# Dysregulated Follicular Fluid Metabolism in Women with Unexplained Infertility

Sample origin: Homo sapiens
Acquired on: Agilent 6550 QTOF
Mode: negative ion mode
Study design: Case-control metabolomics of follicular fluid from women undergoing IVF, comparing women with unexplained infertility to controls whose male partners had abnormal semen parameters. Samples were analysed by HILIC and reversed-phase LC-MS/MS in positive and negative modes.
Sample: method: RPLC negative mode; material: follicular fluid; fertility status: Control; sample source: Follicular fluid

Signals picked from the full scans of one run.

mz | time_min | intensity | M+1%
196.9386 | 21.73 | 5.1e2 | -
250.8978 | 21.73 | 4.5e2 | -
268.9807 | 21.73 | 4.2e2 | -
292.9795 | 21.73 | 3.1e2 | -
348.8809 | 21.75 | 6.1e2 | -
258.7583 | 21.75 | 4.9e2 | -
232.9217 | 21.77 | 9.7e2 | -
160.9118 | 21.77 | 8.6e2 | -
242.9822 | 21.77 | 8.4e2 | -
146.9814 | 21.77 | 4.8e2 | -
180.8523 | 21.77 | 4.5e2 | -
216.9154 | 21.77 | 4.4e2 | -
255.2253 | 21.78 | 1.1e3 | -
268.9028 | 21.78 | 6.5e2 | -
256.8181 | 21.78 | 6.2e2 | -
165.8321 | 21.78 | 5.6e2 | -
232.9808 | 21.78 | 3.8e2 | -
330.9771 | 21.78 | 2.9e2 | -
180.9802 | 21.80 | 9.2e2 | -
270.7900 | 21.80 | 6.3e2 | -
202.8229 | 21.80 | 6.0e2 | -
202.7978 | 21.80 | 5.9e2 | -
222.8359 | 21.80 | 5.5e2 | -
152.9919 | 21.80 | 3.5e2 | -
210.8942 | 21.82 | 9.4e2 | -
162.0139 | 21.82 | 7.7e2 | -
280.9772 | 21.82 | 5.3e2 | -
256.9495 | 21.82 | 5.1e2 | -
236.8912 | 21.82 | 5.0e2 | -
176.9105 | 21.82 | 4.9e2 | -
124.8871 | 21.82 | 3.0e2 | -
134.8634 | 21.83 | 1.5e3 | -
204.9844 | 21.83 | 8.7e2 | -
228.9545 | 21.83 | 5.9e2 | -
194.9000 | 21.83 | 4.7e2 | -
278.9357 | 21.83 | 4.3e2 | -
356.9130 | 21.83 | 3.7e2 | -
286.8745 | 21.85 | 4.2e2 | -
176.9925 | 21.85 | 4.1e2 | -
130.9211 | 21.87 | 6.5e2 | -
252.9328 | 21.87 | 4.8e2 | -
279.8503 | 21.87 | 4.5e2 | -
226.9879 | 21.87 | 4.1e2 | -
159.8540 | 21.88 | 8.2e2 | -
118.0266 | 21.88 | 6.7e2 | -
272.8999 | 21.88 | 6.5e2 | -
176.9141 | 21.88 | 6.4e2 | -
264.9829 | 21.88 | 4.2e2 | -
250.9880 | 21.88 | 3.8e2 | -
334.9882 | 21.92 | 4.9e2 | -
186.9927 | 21.92 | 4.9e2 | -
281.2408 | 21.92 | 4.0e2 | -
171.0148 | 21.93 | 4.8e2 | -
218.9831 | 21.93 | 4.7e2 | -
312.8733 | 21.93 | 4.5e2 | -
224.9893 | 21.93 | 4.2e2 | -
232.9800 | 21.93 | 3.4e2 | -
180.9705 | 21.95 | 9.5e2 | -
232.9248 | 21.95 | 9.1e2 | -
162.9948 | 21.95 | 6.1e2 | -
142.9881 | 21.95 | 4.2e2 | -
146.9838 | 21.95 | 3.4e2 | -
252.9375 | 21.97 | 6.8e2 | -
126.8999 | 21.97 | 5.2e2 | -
140.9490 | 21.97 | 4.1e2 | -
121.0253 | 21.97 | 4.0e2 | -
148.9438 | 21.97 | 3.8e2 | -
191.8113 | 21.97 | 3.8e2 | -
228.8481 | 21.97 | 3.2e2 | -
192.8826 | 21.98 | 6.1e2 | -
261.8073 | 21.98 | 3.3e2 | -
208.8983 | 22.00 | 9.4e2 | -
265.8429 | 22.00 | 6.0e2 | -
180.8535 | 22.00 | 4.5e2 | -
373.0000 | 22.00 | 4.1e2 | -
262.7760 | 22.02 | 1.0e3 | -
136.8600 | 22.02 | 6.2e2 | -
144.9406 | 22.02 | 3.7e2 | -
300.9853 | 22.02 | 3.4e2 | -
140.9926 | 22.02 | 3.4e2 | -
181.8922 | 22.02 | 3.1e2 | -
260.7806 | 22.03 | 7.7e2 | -
178.8382 | 22.03 | 4.1e2 | -
212.9666 | 22.03 | 3.7e2 | -
170.8278 | 22.05 | 7.9e2 | -
185.8714 | 22.05 | 6.2e2 | -
254.7637 | 22.05 | 5.7e2 | -
187.8660 | 22.05 | 3.9e2 | -
200.9474 | 22.05 | 3.8e2 | -
120.9341 | 22.05 | 3.4e2 | -
194.9234 | 22.07 | 5.4e2 | -
142.9886 | 22.07 | 5.3e2 | -
127.8668 | 22.07 | 4.1e2 | -
326.9832 | 22.07 | 3.0e2 | -
266.7946 | 22.10 | 6.5e2 | -
196.9390 | 22.10 | 6.2e2 | -
179.8380 | 22.10 | 5.7e2 | -
312.9009 | 22.10 | 5.4e2 | -
236.9897 | 22.10 | 5.3e2 | -
152.8538 | 22.10 | 5.0e2 | -
298.9882 | 22.10 | 4.4e2 | -
232.9804 | 22.10 | 4.1e2 | -
144.9876 | 22.10 | 4.0e2 | -
288.8724 | 22.10 | 3.4e2 | -
216.9167 | 22.12 | 5.5e2 | -
280.9318 | 22.14 | 7.5e2 | -
228.9844 | 22.14 | 4.9e2 | -
262.9875 | 22.14 | 4.7e2 | -
254.7608 | 22.14 | 3.6e2 | -
268.7932 | 22.15 | 7.8e2 | -
194.9844 | 22.15 | 7.3e2 | -
270.8599 | 22.15 | 5.5e2 | -
340.9972 | 22.15 | 3.7e2 | -
208.9776 | 22.15 | 3.3e2 | -
155.8587 | 22.17 | 1.5e3 | -
268.9098 | 22.17 | 6.5e2 | -
270.7914 | 22.17 | 5.7e2 | -
222.9192 | 22.17 | 4.4e2 | -
177.8351 | 22.19 | 6.0e2 | -
248.9904 | 22.19 | 5.4e2 | -
286.8726 | 22.19 | 5.1e2 | -
237.0861 | 22.19 | 4.2e2 | -
210.8372 | 22.19 | 4.1e2 | -
155.9047 | 22.20 | 6.8e2 | -
192.8789 | 22.20 | 5.6e2 | -
228.9517 | 22.20 | 5.4e2 | -
126.9982 | 22.20 | 4.4e2 | -
174.9952 | 22.20 | 3.1e2 | -
115.9158 | 22.22 | 6.7e2 | -
202.9569 | 22.22 | 6.6e2 | -
158.9484 | 22.22 | 6.2e2 | -
118.0242 | 22.22 | 5.8e2 | -
224.9893 | 22.22 | 4.5e2 | -
256.9789 | 22.22 | 3.1e2 | -
256.8178 | 22.24 | 5.8e2 | -
212.8877 | 22.24 | 5.6e2 | -
258.9973 | 22.24 | 4.7e2 | -
288.8679 | 22.24 | 3.6e2 | -
187.8687 | 22.25 | 5.1e2 | -
196.9795 | 22.25 | 4.9e2 | -
283.2571 | 22.27 | 1.8e3 | -
253.8197 | 22.27 | 6.3e2 | -
236.8915 | 22.27 | 5.3e2 | -
281.2421 | 22.27 | 5.0e2 | -
332.9119 | 22.27 | 4.8e2 | -
278.9318 | 22.27 | 3.9e2 | -
170.8776 | 22.27 | 3.7e2 | -
178.9728 | 22.31 | 7.9e2 | -
176.9109 | 22.31 | 5.7e2 | -
202.8239 | 22.31 | 4.5e2 | -
266.9819 | 22.31 | 4.5e2 | -
261.8094 | 22.31 | 3.7e2 | -
279.2269 | 22.31 | 3.6e2 | -
296.9467 | 22.31 | 3.0e2 | -
260.8119 | 22.31 | 2.8e2 | -
217.8428 | 22.33 | 7.3e2 | -
202.9536 | 22.33 | 4.9e2 | -
121.0264 | 22.33 | 4.3e2 | -
160.9116 | 22.35 | 9.1e2 | -
180.9830 | 22.35 | 7.5e2 | -
124.8868 | 22.35 | 4.0e2 | -
141.8843 | 22.36 | 1.6e3 | -
172.9527 | 22.36 | 1.2e3 | -
176.8316 | 22.36 | 8.2e2 | -
228.9584 | 22.36 | 6.1e2 | -
214.9210 | 22.36 | 5.6e2 | -
296.9428 | 22.36 | 4.7e2 | -
308.9905 | 22.36 | 4.2e2 | -
182.8539 | 22.36 | 3.2e2 | -
166.9162 | 22.38 | 7.6e2 | -
292.9778 | 22.38 | 3.7e2 | -
152.9896 | 22.38 | 3.2e2 | -
222.8365 | 22.40 | 6.9e2 | -
261.8055 | 22.40 | 4.7e2 | -
214.9875 | 22.40 | 4.1e2 | -
256.7616 | 22.41 | 6.5e2 | -
272.8970 | 22.41 | 4.6e2 | -
280.9337 | 22.43 | 7.1e2 | -
248.9902 | 22.43 | 5.9e2 | -
256.9503 | 22.43 | 5.8e2 | -
228.9856 | 22.43 | 5.3e2 | -
112.9193 | 22.43 | 4.1e2 | -
246.9941 | 22.43 | 4.1e2 | -
180.9771 | 22.45 | 9.2e2 | -
242.9789 | 22.45 | 7.8e2 | -
268.9088 | 22.45 | 5.7e2 | -
264.9848 | 22.45 | 5.6e2 | -
158.9480 | 22.45 | 5.3e2 | -
257.9186 | 22.45 | 3.6e2 | -
112.9020 | 22.46 | 6.6e2 | -
296.8971 | 22.46 | 5.4e2 | -
214.8482 | 22.46 | 4.6e2 | -
167.8313 | 22.46 | 2.8e2 | -
202.8234 | 22.50 | 6.0e2 | -
145.8805 | 22.50 | 3.9e2 | -
268.9058 | 22.51 | 8.1e2 | -
268.7936 | 22.51 | 7.8e2 | -
232.9799 | 22.51 | 6.6e2 | -
218.9827 | 22.51 | 5.9e2 | -
208.8402 | 22.51 | 3.6e2 | -
